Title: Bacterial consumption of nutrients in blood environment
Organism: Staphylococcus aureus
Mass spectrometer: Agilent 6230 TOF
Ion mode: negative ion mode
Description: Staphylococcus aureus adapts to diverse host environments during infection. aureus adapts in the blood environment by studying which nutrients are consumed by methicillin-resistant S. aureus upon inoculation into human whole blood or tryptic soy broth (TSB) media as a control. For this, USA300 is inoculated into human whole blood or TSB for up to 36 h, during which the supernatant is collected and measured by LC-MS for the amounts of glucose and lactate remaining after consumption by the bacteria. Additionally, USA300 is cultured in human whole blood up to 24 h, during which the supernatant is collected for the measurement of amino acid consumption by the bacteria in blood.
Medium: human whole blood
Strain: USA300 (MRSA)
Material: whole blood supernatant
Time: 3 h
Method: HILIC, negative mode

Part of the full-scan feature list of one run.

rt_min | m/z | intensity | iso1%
16.06 | 322.919 | 9.0e3 | -
16.06 | 482.863 | 7.5e3 | -
16.06 | 452.867 | 6.2e3 | -
16.08 | 1038.001 | 1.0e4 | -
16.09 | 211.961 | 8.7e3 | -
16.09 | 281.938 | 8.0e3 | -
16.09 | 438.877 | 7.6e3 | -
16.09 | 486.861 | 6.8e3 | -
16.09 | 222.948 | 6.1e3 | -
16.11 | 296.952 | 1.7e4 | -
16.11 | 444.884 | 6.9e3 | -
16.11 | 283.001 | 6.4e3 | -
16.13 | 428.894 | 7.7e3 | -
16.13 | 297.938 | 6.6e3 | -
16.14 | 209.967 | 1.9e4 | -
16.14 | 206.959 | 8.3e3 | -
16.16 | 392.895 | 1.1e4 | -
16.18 | 412.900 | 6.5e3 | -
16.19 | 252.944 | 7.6e3 | -
16.21 | 212.958 | 1.1e4 | -
16.21 | 346.906 | 9.9e3 | -
16.21 | 326.910 | 6.6e3 | -
16.23 | 368.898 | 9.4e3 | -
16.23 | 462.855 | 6.7e3 | -
16.24 | 289.944 | 8.3e3 | -
16.24 | 456.859 | 6.6e3 | -
16.26 | 211.966 | 9.0e3 | -
16.28 | 111.003 | 7.7e3 | -
16.33 | 436.872 | 6.9e3 | -
16.33 | 524.836 | 6.2e3 | -
16.34 | 90.129 | 1.6e4 | -
16.34 | 444.880 | 6.6e3 | -
16.38 | 205.960 | 9.5e3 | -
16.38 | 258.922 | 7.7e3 | -
16.39 | 374.906 | 8.4e3 | -
16.39 | 362.933 | 8.4e3 | -
16.39 | 464.845 | 7.1e3 | -
16.39 | 283.002 | 6.7e3 | -
16.41 | 209.964 | 1.9e4 | -
16.41 | 262.926 | 8.6e3 | -
16.43 | 394.904 | 1.0e4 | -
16.43 | 522.833 | 7.2e3 | -
16.44 | 278.926 | 1.1e4 | -
16.44 | 500.851 | 6.6e3 | -
16.48 | 308.923 | 8.8e3 | -
16.48 | 466.872 | 8.2e3 | -
16.48 | 324.911 | 6.3e3 | -
16.49 | 412.902 | 7.9e3 | -
16.51 | 111.865 | 1.2e4 | -
16.51 | 240.935 | 9.1e3 | -
16.52 | 400.896 | 7.7e3 | -
16.52 | 532.830 | 6.9e3 | -
16.52 | 116.927 | 6.2e3 | -
16.52 | 190.935 | 6.2e3 | -
16.54 | 392.897 | 1.1e4 | -
16.54 | 498.839 | 6.1e3 | -
16.56 | 190.931 | 8.1e3 | -
16.57 | 196.953 | 1.1e4 | -
16.57 | 240.931 | 9.1e3 | -
16.57 | 171.064 | 8.9e3 | -
16.57 | 168.980 | 8.4e3 | -
16.57 | 294.947 | 7.3e3 | -
16.57 | 235.032 | 6.9e3 | -
16.61 | 128.970 | 1.5e4 | -
16.61 | 550.844 | 6.2e3 | -
16.62 | 394.909 | 1.2e4 | -
16.62 | 186.971 | 7.5e3 | -
16.66 | 430.867 | 1.1e4 | -
16.66 | 211.961 | 9.4e3 | -
16.66 | 484.872 | 7.3e3 | -
16.66 | 150.946 | 6.3e3 | -
16.67 | 362.880 | 1.3e4 | -
16.67 | 258.921 | 8.9e3 | -
16.67 | 252.941 | 7.4e3 | -
16.69 | 111.004 | 7.1e3 | -
16.71 | 274.948 | 1.3e4 | -
16.71 | 482.857 | 7.6e3 | -
16.71 | 522.835 | 7.3e3 | -
16.71 | 312.909 | 7.3e3 | -
16.74 | 182.987 | 7.3e3 | -
16.74 | 464.848 | 7.3e3 | -
16.74 | 222.949 | 6.5e3 | -
16.74 | 474.864 | 6.3e3 | -
16.76 | 454.857 | 6.8e3 | -
16.76 | 528.844 | 6.3e3 | -
16.76 | 424.890 | 6.2e3 | -
16.77 | 212.959 | 1.2e4 | -
16.77 | 444.890 | 8.2e3 | -
16.77 | 486.865 | 7.0e3 | -
16.77 | 284.942 | 6.9e3 | -
16.77 | 352.913 | 6.3e3 | -
16.79 | 289.942 | 1.0e4 | -
16.79 | 400.903 | 6.3e3 | -
16.81 | 240.931 | 7.9e3 | -
16.81 | 446.876 | 6.4e3 | -
16.84 | 428.897 | 9.3e3 | -
16.87 | 514.841 | 6.3e3 | -
16.87 | 526.829 | 6.2e3 | -
16.89 | 252.939 | 7.7e3 | -
16.91 | 240.935 | 9.8e3 | -
16.92 | 278.923 | 1.1e4 | -
16.92 | 411.912 | 7.4e3 | -
16.94 | 368.897 | 9.2e3 | -
16.94 | 289.945 | 8.5e3 | -
16.94 | 436.873 | 6.9e3 | -
16.94 | 424.892 | 6.3e3 | -
16.96 | 476.854 | 6.6e3 | -
16.97 | 294.947 | 8.2e3 | -
16.99 | 294.892 | 8.7e3 | -
17.01 | 340.914 | 6.2e3 | -
17.04 | 284.939 | 7.9e3 | -
17.04 | 326.908 | 7.2e3 | -
17.04 | 407.900 | 7.1e3 | -
17.06 | 196.952 | 1.0e4 | -
17.06 | 156.962 | 8.3e3 | -
17.07 | 111.863 | 1.2e4 | -
17.07 | 111.003 | 6.6e3 | -
17.09 | 524.836 | 6.6e3 | -
17.11 | 90.132 | 1.6e4 | -
17.11 | 128.969 | 1.5e4 | -
17.11 | 211.963 | 1.1e4 | -
17.11 | 550.856 | 6.2e3 | -
17.11 | 468.862 | 6.1e3 | -
17.12 | 209.965 | 2.0e4 | -
17.12 | 456.863 | 6.4e3 | -
17.17 | 231.955 | 8.1e3 | -
17.17 | 528.847 | 6.8e3 | -
17.19 | 362.932 | 9.2e3 | -
17.19 | 190.930 | 8.9e3 | -
17.19 | 338.901 | 8.0e3 | -
17.19 | 522.833 | 7.3e3 | -
17.21 | 412.906 | 8.9e3 | -
17.21 | 460.868 | 8.5e3 | -
17.22 | 262.928 | 8.5e3 | -
17.22 | 484.873 | 7.6e3 | -
17.22 | 444.889 | 6.9e3 | -
17.24 | 1038.018 | 7.7e3 | -
17.26 | 155.006 | 3.7e4 | -
17.26 | 474.865 | 6.4e3 | -
17.27 | 90.131 | 1.6e4 | -
17.27 | 278.926 | 1.1e4 | -
17.27 | 486.861 | 6.1e3 | -
17.29 | 212.959 | 1.2e4 | -
17.29 | 250.962 | 1.1e4 | -
17.29 | 472.877 | 6.8e3 | -
17.29 | 354.914 | 6.4e3 | -
17.31 | 422.867 | 6.2e3 | -
17.31 | 116.927 | 6.2e3 | -
17.32 | 290.937 | 1.1e4 | -
17.32 | 252.941 | 7.4e3 | -
17.32 | 484.870 | 7.0e3 | -
17.34 | 250.964 | 1.0e4 | -
17.34 | 222.945 | 6.7e3 | -
17.34 | 352.911 | 6.1e3 | -
17.37 | 322.922 | 8.6e3 | -
17.39 | 240.931 | 9.6e3 | -
17.42 | 506.862 | 7.6e3 | -
17.46 | 294.947 | 7.4e3 | -
17.46 | 326.906 | 6.6e3 | -
17.46 | 544.834 | 6.6e3 | -
17.47 | 352.915 | 6.7e3 | -
17.49 | 504.882 | 1.2e4 | -
17.49 | 472.884 | 7.8e3 | -
17.49 | 284.945 | 7.3e3 | -
17.51 | 90.129 | 1.7e4 | -
17.51 | 342.993 | 7.6e3 | -
17.51 | 482.861 | 7.2e3 | -
17.51 | 444.882 | 6.5e3 | -
17.52 | 452.862 | 6.7e3 | -
17.52 | 456.864 | 6.1e3 | -
17.54 | 1022.536 | 9.8e3 | -
17.54 | 452.856 | 7.1e3 | -
17.54 | 524.831 | 6.7e3 | -
17.56 | 362.886 | 1.3e4 | -
17.56 | 454.854 | 6.7e3 | -
17.56 | 252.937 | 6.2e3 | -
17.61 | 312.909 | 8.0e3 | -
17.61 | 400.902 | 6.9e3 | -
17.62 | 354.918 | 7.2e3 | -
17.62 | 472.878 | 7.1e3 | -
17.62 | 276.924 | 6.2e3 | -
17.64 | 294.893 | 7.3e3 | -
17.64 | 206.960 | 6.4e3 | -
17.64 | 476.855 | 6.4e3 | -
17.67 | 216.936 | 1.4e4 | -
17.67 | 294.947 | 8.9e3 | -
17.69 | 111.864 | 1.2e4 | -
17.69 | 414.886 | 1.1e4 | -
17.69 | 444.882 | 6.2e3 | -
17.71 | 522.836 | 7.7e3 | -
17.71 | 470.863 | 6.7e3 | -
17.76 | 428.900 | 1.2e4 | -
17.76 | 211.958 | 8.4e3 | -
17.77 | 155.005 | 3.6e4 | -
17.79 | 490.870 | 6.4e3 | -
17.81 | 351.928 | 6.7e3 | -
17.82 | 506.856 | 6.9e3 | -
17.84 | 262.928 | 8.8e3 | -
17.84 | 98.967 | 8.6e3 | -
17.84 | 190.933 | 8.5e3 | -
